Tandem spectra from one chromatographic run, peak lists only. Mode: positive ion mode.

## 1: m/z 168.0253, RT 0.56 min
| m/z | rel. int. |
|---|---|
| 86.9928 | 246 |
| 98.0088 | 154 |
| 105.0034 | 602 |
| 116.0194 | 391 |
| 123.0139 | 58 |
| 133.0459 | 159 |
| 141.0144 | 117 |
| 145.0096 | 71 |
| 145.0346 | 45 |
| 151.0565 | 63 |
| 159.0252 | 999 |

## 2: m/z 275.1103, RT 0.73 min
| m/z | rel. int. |
|---|---|
| 80.9481 | 999 |
| 82.9451 | 75 |
| 90.9767 | 99 |
| 96.9219 | 88 |
| 98.9192 | 94 |
| 159.0504 | 46 |
| 171.0139 | 65 |
| 175.0455 | 56 |
| 185.0295 | 78 |
| 199.0087 | 47 |
| 203.0402 | 78 |
| 217.1055 | 56 |
| 251.9786 | 64 |
| 275.1107 | 829 |

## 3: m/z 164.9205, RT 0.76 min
| m/z | rel. int. |
|---|---|
| 101.0084 | 28 |
| 114.0403 | 15 |
| 118.9916 | 9 |
| 119.0191 | 114 |
| 123.9831 | 22 |
| 124.0245 | 30 |
| 128.0193 | 14 |
| 137.0117 | 11 |
| 137.0294 | 11 |
| 142.0351 | 221 |
| 160.0458 | 17 |
| 164.9206 | 999 |

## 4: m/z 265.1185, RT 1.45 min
| m/z | rel. int. |
|---|---|
| 84.0446 | 65 |
| 110.0600 | 21 |
| 111.0442 | 41 |
| 126.0551 | 244 |
| 128.0708 | 62 |
| 152.0705 | 21 |
| 170.0813 | 211 |
| 188.0920 | 336 |
| 200.9737 | 22 |
| 201.1032 | 15 |
| 203.1189 | 17 |
| 205.1002 | 15 |
| 218.9848 | 57 |
| 219.1139 | 42 |
| 220.0972 | 18 |
| 220.1178 | 30 |
| 221.1278 | 30 |
| 229.0991 | 29 |
| 247.1083 | 170 |
| 247.1439 | 33 |
| 248.0910 | 30 |
| 265.1204 | 999 |

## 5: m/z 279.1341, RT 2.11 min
| m/z | rel. int. |
|---|---|
| 126.0549 | 16 |
| 140.0705 | 20 |
| 149.0235 | 93 |
| 163.0870 | 21 |
| 202.1076 | 37 |
| 216.1029 | 22 |
| 217.0987 | 17 |
| 217.1345 | 19 |
| 218.1177 | 15 |
| 219.1136 | 14 |
| 233.0960 | 17 |
| 233.1295 | 45 |
| 234.1126 | 15 |
| 235.1086 | 17 |
| 235.1439 | 26 |
| 243.1139 | 20 |
| 244.0970 | 20 |
| 247.1069 | 23 |
| 261.0877 | 43 |
| 261.1238 | 176 |
| 262.1065 | 51 |
| 279.1360 | 999 |

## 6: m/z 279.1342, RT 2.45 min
| m/z | rel. int. |
|---|---|
| 122.0712 | 26 |
| 124.0756 | 15 |
| 145.1011 | 16 |
| 149.0234 | 83 |
| 163.0867 | 47 |
| 165.1136 | 24 |
| 190.0858 | 16 |
| 216.1025 | 23 |
| 217.1351 | 20 |
| 218.1189 | 15 |
| 219.1138 | 25 |
| 233.1294 | 69 |
| 234.1114 | 25 |
| 235.1443 | 37 |
| 243.1149 | 22 |
| 244.0977 | 15 |
| 247.1083 | 60 |
| 261.0876 | 49 |
| 261.1237 | 226 |
| 261.1603 | 29 |
| 262.1070 | 63 |
| 279.1360 | 999 |

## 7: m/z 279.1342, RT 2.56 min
| m/z | rel. int. |
|---|---|
| 122.0712 | 34 |
| 124.0760 | 23 |
| 145.1010 | 16 |
| 149.0235 | 97 |
| 163.0868 | 166 |
| 165.1139 | 28 |
| 188.1071 | 21 |
| 190.1222 | 19 |
| 216.1021 | 35 |
| 217.1340 | 43 |
| 218.1198 | 20 |
| 219.1159 | 30 |
| 233.1293 | 73 |
| 234.1123 | 33 |
| 235.1442 | 27 |
| 243.1127 | 24 |
| 247.1081 | 47 |
| 261.0869 | 53 |
| 261.1237 | 211 |
| 261.1604 | 42 |
| 262.1066 | 66 |
| 279.1362 | 999 |

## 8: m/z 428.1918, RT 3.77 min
| m/z | rel. int. |
|---|---|
| 184.0734 | 404 |
| 241.1223 | 229 |
| 269.1171 | 237 |
| 273.1122 | 269 |
| 283.0966 | 230 |
| 283.1328 | 262 |
| 301.1071 | 375 |
| 301.1436 | 267 |
| 311.1279 | 295 |
| 319.1179 | 260 |
| 329.1016 | 416 |
| 329.1387 | 540 |
| 347.1124 | 670 |
| 347.1495 | 453 |
| 357.1335 | 429 |
| 365.1230 | 529 |
| 375.1063 | 589 |
| 375.1447 | 728 |
| 393.1177 | 999 |
| 393.1557 | 761 |
| 411.1216 | 529 |
| 411.1706 | 254 |

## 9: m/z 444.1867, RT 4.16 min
| m/z | rel. int. |
|---|---|
| 215.1066 | 205 |
| 257.1174 | 226 |
| 271.1312 | 218 |
| 285.1100 | 266 |
| 299.1255 | 334 |
| 303.1207 | 280 |
| 317.1360 | 376 |
| 327.1203 | 342 |
| 331.1150 | 237 |
| 335.1469 | 192 |
| 345.1308 | 647 |
| 349.1261 | 255 |
| 363.1046 | 312 |
| 363.1413 | 716 |
| 373.1253 | 520 |
| 381.1144 | 250 |
| 381.1525 | 286 |
| 391.0976 | 201 |
| 391.1359 | 999 |
| 409.1038 | 273 |
| 409.1461 | 955 |
| 427.1650 | 348 |

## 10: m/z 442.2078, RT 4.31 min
| m/z | rel. int. |
|---|---|
| 269.1187 | 237 |
| 271.1346 | 205 |
| 287.1294 | 208 |
| 297.1140 | 213 |
| 297.1501 | 210 |
| 301.1087 | 211 |
| 315.1245 | 363 |
| 315.1613 | 204 |
| 325.1453 | 222 |
| 333.1354 | 244 |
| 343.1191 | 467 |
| 343.1566 | 438 |
| 361.1301 | 715 |
| 361.1674 | 357 |
| 371.1131 | 222 |
| 371.1516 | 344 |
| 379.1411 | 450 |
| 389.1239 | 631 |
| 389.1628 | 638 |
| 407.1357 | 999 |
| 407.1752 | 573 |
| 425.1386 | 430 |

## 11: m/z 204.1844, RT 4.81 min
| m/z | rel. int. |
|---|---|
| 90.0550 | 83 |
| 91.0583 | 69 |
| 92.0592 | 91 |
| 142.1591 | 165 |
| 143.1626 | 87 |
| 144.1662 | 168 |
| 204.1862 | 999 |

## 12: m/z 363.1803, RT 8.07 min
| m/z | rel. int. |
|---|---|
| 109.0649 | 185 |
| 119.0859 | 224 |
| 123.0807 | 205 |
| 133.1010 | 189 |
| 145.1017 | 194 |
| 149.0238 | 286 |
| 157.1011 | 189 |
| 171.1165 | 196 |
| 197.1328 | 183 |
| 225.1276 | 196 |
| 229.1225 | 185 |
| 243.1375 | 193 |
| 285.1490 | 201 |
| 299.1646 | 382 |
| 303.1597 | 208 |
| 317.1745 | 449 |
| 327.1585 | 247 |
| 328.1620 | 198 |
| 345.1696 | 515 |
| 345.2069 | 322 |
| 346.1728 | 247 |
| 363.1780 | 999 |

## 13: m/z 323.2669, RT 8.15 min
| m/z | rel. int. |
|---|---|
| 159.1171 | 43 |
| 187.1117 | 71 |
| 188.1154 | 43 |
| 245.1543 | 46 |
| 259.1697 | 44 |
| 261.1851 | 155 |
| 262.2144 | 999 |
| 305.1751 | 136 |
| 306.1776 | 42 |
| 308.2430 | 42 |
| 323.2672 | 442 |

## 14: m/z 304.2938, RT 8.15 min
| m/z | rel. int. |
|---|---|
| 240.2325 | 58 |
| 241.2358 | 377 |
| 242.2387 | 395 |
| 243.2416 | 999 |
| 304.2939 | 200 |

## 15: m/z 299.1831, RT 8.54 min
| m/z | rel. int. |
|---|---|
| 81.0701 | 113 |
| 93.0699 | 86 |
| 95.0857 | 116 |
| 105.0700 | 81 |
| 107.0856 | 84 |
| 109.1013 | 92 |
| 121.1013 | 78 |
| 133.1011 | 93 |
| 135.0805 | 95 |
| 185.1330 | 78 |
| 203.1434 | 71 |
| 211.1115 | 83 |
| 221.1544 | 105 |
| 231.1379 | 101 |
| 239.1431 | 83 |
| 249.1492 | 73 |
| 253.1221 | 80 |
| 253.1587 | 73 |
| 281.1178 | 84 |
| 281.1543 | 103 |
| 282.1787 | 139 |
| 299.1865 | 999 |

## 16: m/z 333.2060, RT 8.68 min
| m/z | rel. int. |
|---|---|
| 81.0703 | 126 |
| 93.0700 | 144 |
| 95.0856 | 165 |
| 107.0858 | 192 |
| 109.1014 | 119 |
| 119.0857 | 148 |
| 121.1015 | 200 |
| 123.0803 | 118 |
| 133.1014 | 151 |
| 145.1009 | 189 |
| 157.1012 | 117 |
| 159.1172 | 193 |
| 269.1545 | 114 |
| 273.1482 | 114 |
| 287.1642 | 122 |
| 287.1992 | 136 |
| 297.1841 | 139 |
| 301.1809 | 119 |
| 315.1591 | 192 |
| 315.1958 | 307 |
| 316.1990 | 145 |
| 333.2100 | 999 |

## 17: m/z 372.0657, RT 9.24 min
| m/z | rel. int. |
|---|---|
| 98.9843 | 999 |
| 174.9923 | 332 |
| 251.0003 | 207 |
| 327.0082 | 64 |

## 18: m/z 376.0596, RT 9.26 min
| m/z | rel. int. |
|---|---|
| 98.9842 | 999 |
| 174.9923 | 114 |
| 176.9892 | 228 |
| 252.9971 | 144 |
| 254.9943 | 76 |
| 331.0023 | 70 |

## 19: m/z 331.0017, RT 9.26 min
| m/z | rel. int. |
|---|---|
| 98.9842 | 999 |
| 174.9922 | 56 |
| 176.9892 | 111 |
| 269.2670 | 74 |
| 270.2700 | 272 |

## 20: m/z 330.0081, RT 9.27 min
| m/z | rel. int. |
|---|---|
| 98.9842 | 127 |
| 268.2636 | 153 |
| 269.2668 | 999 |

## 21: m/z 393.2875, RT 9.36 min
| m/z | rel. int. |
|---|---|
| 126.0527 | 805 |
| 268.2637 | 425 |
| 290.2456 | 845 |
| 335.3035 | 999 |
| 376.2599 | 678 |

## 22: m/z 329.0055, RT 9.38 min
| m/z | rel. int. |
|---|---|
| 98.9843 | 921 |
| 174.9924 | 105 |
| 176.9893 | 50 |
| 268.2638 | 999 |

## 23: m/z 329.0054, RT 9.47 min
| m/z | rel. int. |
|---|---|
| 98.9843 | 653 |
| 174.9924 | 71 |
| 268.2637 | 999 |

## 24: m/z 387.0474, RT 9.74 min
| m/z | rel. int. |
|---|---|
| 98.9843 | 999 |
| 174.9924 | 152 |
| 176.9893 | 72 |
| 252.9974 | 50 |

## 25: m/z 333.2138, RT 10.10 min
| m/z | rel. int. |
|---|---|
| 91.0543 | 999 |
| 92.0575 | 438 |
| 240.2686 | 277 |
| 241.2720 | 632 |
| 333.2151 | 158 |

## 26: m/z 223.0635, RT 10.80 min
| m/z | rel. int. |
|---|---|
| 91.8901 | 498 |
| 181.1024 | 482 |
| 208.1258 | 594 |
| 223.0636 | 999 |

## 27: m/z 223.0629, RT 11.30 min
| m/z | rel. int. |
|---|---|
| 87.1198 | 130 |
| 91.8942 | 193 |
| 193.8762 | 147 |
| 223.0635 | 999 |

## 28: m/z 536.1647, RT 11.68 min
| m/z | rel. int. |
|---|---|
| 91.0575 | 118 |
| 149.0451 | 237 |
| 167.0556 | 261 |
| 221.0848 | 44 |
| 223.0639 | 49 |
| 225.0434 | 50 |
| 239.0954 | 71 |
| 281.0512 | 193 |
| 283.0306 | 81 |
| 299.0620 | 999 |
| 344.9770 | 154 |
| 359.0293 | 76 |
| 415.0370 | 113 |

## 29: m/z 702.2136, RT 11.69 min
| m/z | rel. int. |
|---|---|
| 91.0574 | 585 |
| 149.0450 | 147 |
| 167.0555 | 194 |
| 223.0638 | 434 |
| 225.0431 | 289 |
| 227.0223 | 53 |
| 268.9785 | 103 |
| 281.0511 | 118 |
| 283.0305 | 41 |
| 285.0098 | 604 |
| 297.0827 | 93 |
| 299.0619 | 593 |
| 303.0204 | 60 |
| 341.0181 | 96 |
| 355.0702 | 999 |
| 359.0287 | 609 |
| 371.1015 | 293 |
| 373.0807 | 86 |
| 429.0890 | 326 |
| 445.1202 | 68 |

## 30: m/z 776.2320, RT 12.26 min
| m/z | rel. int. |
|---|---|
| 91.0575 | 527 |
| 149.0450 | 185 |
| 167.0556 | 218 |
| 223.0639 | 324 |
| 225.0431 | 235 |
| 239.0950 | 52 |
| 268.9784 | 106 |
| 281.0512 | 164 |
| 283.0308 | 43 |
| 285.0098 | 580 |
| 297.0827 | 74 |
| 299.0619 | 794 |
| 303.0203 | 56 |
| 341.0181 | 102 |
| 344.9769 | 47 |
| 355.0702 | 999 |
| 359.0287 | 561 |
| 371.1015 | 281 |
| 373.0811 | 79 |
| 415.0367 | 51 |
| 429.0889 | 230 |
| 445.1205 | 58 |

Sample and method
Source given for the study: Ocean Environmental Samples
MS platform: Q Exactive
Study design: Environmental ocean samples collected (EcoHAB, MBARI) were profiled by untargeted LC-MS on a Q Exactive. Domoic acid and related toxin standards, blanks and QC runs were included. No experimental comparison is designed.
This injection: method: Q Exactive
Dataset: 220420 EcoHABMBARI0421 EnvMetabOrbi
